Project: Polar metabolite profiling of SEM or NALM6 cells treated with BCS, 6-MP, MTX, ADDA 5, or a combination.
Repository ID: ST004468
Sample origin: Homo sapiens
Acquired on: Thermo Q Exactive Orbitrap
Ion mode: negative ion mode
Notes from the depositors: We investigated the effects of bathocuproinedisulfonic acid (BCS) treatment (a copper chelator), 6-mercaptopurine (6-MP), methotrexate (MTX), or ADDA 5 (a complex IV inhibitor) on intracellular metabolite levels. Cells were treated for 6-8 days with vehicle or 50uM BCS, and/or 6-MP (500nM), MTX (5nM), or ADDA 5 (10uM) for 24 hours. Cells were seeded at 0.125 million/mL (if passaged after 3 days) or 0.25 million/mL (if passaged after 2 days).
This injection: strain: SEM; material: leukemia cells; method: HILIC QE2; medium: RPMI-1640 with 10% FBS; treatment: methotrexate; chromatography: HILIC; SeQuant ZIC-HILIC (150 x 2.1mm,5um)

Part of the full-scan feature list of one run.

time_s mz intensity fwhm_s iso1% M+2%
439 259.977 5.6e5 9 - -
439 350.976 3.6e5 10 - -
439 76.012 2.7e5 7 - -
442 431.095 2.2e6 8 - -
442 335.062 1.9e6 3 - -
442 304.068 1.9e6 3 - -
442 249.062 1.8e6 3 - -
442 321.001 1.4e6 3 - -
442 518.963 1.3e6 3 - -
442 275.013 1.1e6 3 - -
442 361.023 7.7e5 9 13 -
442 275.021 7.5e5 10 - -
442 362.994 7.4e5 6 - -
442 323.062 7.4e5 3 - -
442 275.980 3.0e5 7 - -
442 256.047 2.8e5 4 - -
442 360.026 1.8e5 9 - -
443 593.960 5.5e5 10 - -
443 317.052 2.9e5 9 - -
443 465.070 2.7e5 15 12 -
443 485.079 2.3e5 11 - -
443 315.017 2.2e5 6 - -
446 333.019 1.7e6 10 17 -
446 322.003 1.1e6 9 16 5
446 405.029 7.1e5 9 14 -
446 298.003 5.1e5 13 - -
446 319.987 3.2e5 10 - -
446 514.030 2.1e5 12 23 -
446 367.006 1.9e5 10 23 -
446 289.029 1.8e6 7 13 -
446 278.013 1.7e6 9 13 5
446 245.039 9.0e5 13 - -
446 83.025 3.2e5 7 - -
446 343.029 2.0e5 8 - -
447 275.997 1.8e6 9 10 -
447 265.056 1.3e6 9 11 -
447 406.993 2.6e5 13 27 -
447 281.028 2.2e5 8 - -
447 244.047 2.1e5 21 - -
448 228.997 1.8e6 7 12 4
448 242.029 1.0e6 9 - -
448 114.057 9.4e5 9 - -
448 89.024 7.3e5 4 - -
448 219.051 2.7e5 9 - -
448 120.071 2.2e5 6 - -
448 231.013 2.0e5 19 - -
449 85.029 2.5e6 9 4 -
449 99.009 2.3e6 7 - -
449 153.021 1.2e6 29 - -
449 169.993 8.2e5 43 - -
449 113.026 6.8e5 10 - -
449 172.034 6.7e5 28 13 -
449 126.906 6.1e5 7 - -
449 83.014 5.1e5 9 - -
449 152.037 5.0e5 22 - -
449 121.031 3.7e5 51 - -
449 74.025 2.4e5 9 - -
449 151.052 2.4e5 24 - -
449 185.058 1.9e5 9 - -
449 106.997 1.7e5 9 - -
449 124.042 1.7e5 31 - -
450 461.075 2.0e6 25 19 -
450 397.041 1.6e6 12 18 3
450 460.078 5.1e5 24 - -
450 487.095 4.7e5 15 - -
450 336.021 3.5e5 35 - -
451 75.009 2.6e6 10 - -
451 180.068 2.4e6 10 11 -
451 136.042 4.3e5 12 - -
451 117.021 3.0e5 9 - -
451 189.092 2.8e5 12 - -
451 784.154 2.0e5 9 - -
451 122.026 2.0e5 47 - -
451 144.031 1.8e5 9 - -
451 91.022 1.7e5 7 - -
452 181.993 8.6e5 48 - -
452 258.985 8.2e5 12 - -
452 138.987 8.0e5 26 - -
452 186.088 3.7e5 10 - -
452 174.042 3.0e5 10 - -
452 213.982 3.0e5 54 - -
452 143.036 2.9e5 35 - -
452 112.989 2.7e5 9 - -
452 98.025 2.7e5 9 - -
452 110.992 2.3e5 38 - -
452 165.998 2.2e5 22 - -
452 72.993 2.0e5 7 - -
452 135.058 2.0e5 62 - -
452 165.068 1.9e5 18 - -
452 169.063 1.7e5 16 - -
453 304.036 1.9e6 18 - -
453 389.074 1.8e5 47 - -
454 293.051 1.2e6 37 15 -
454 255.233 1.0e6 59 - -
454 167.006 7.2e5 38 - -
454 152.990 6.7e5 50 - -
454 215.020 5.4e5 15 - -
454 157.125 4.1e5 57 - -
454 104.992 2.5e5 6 - -
454 170.047 2.3e5 47 - -
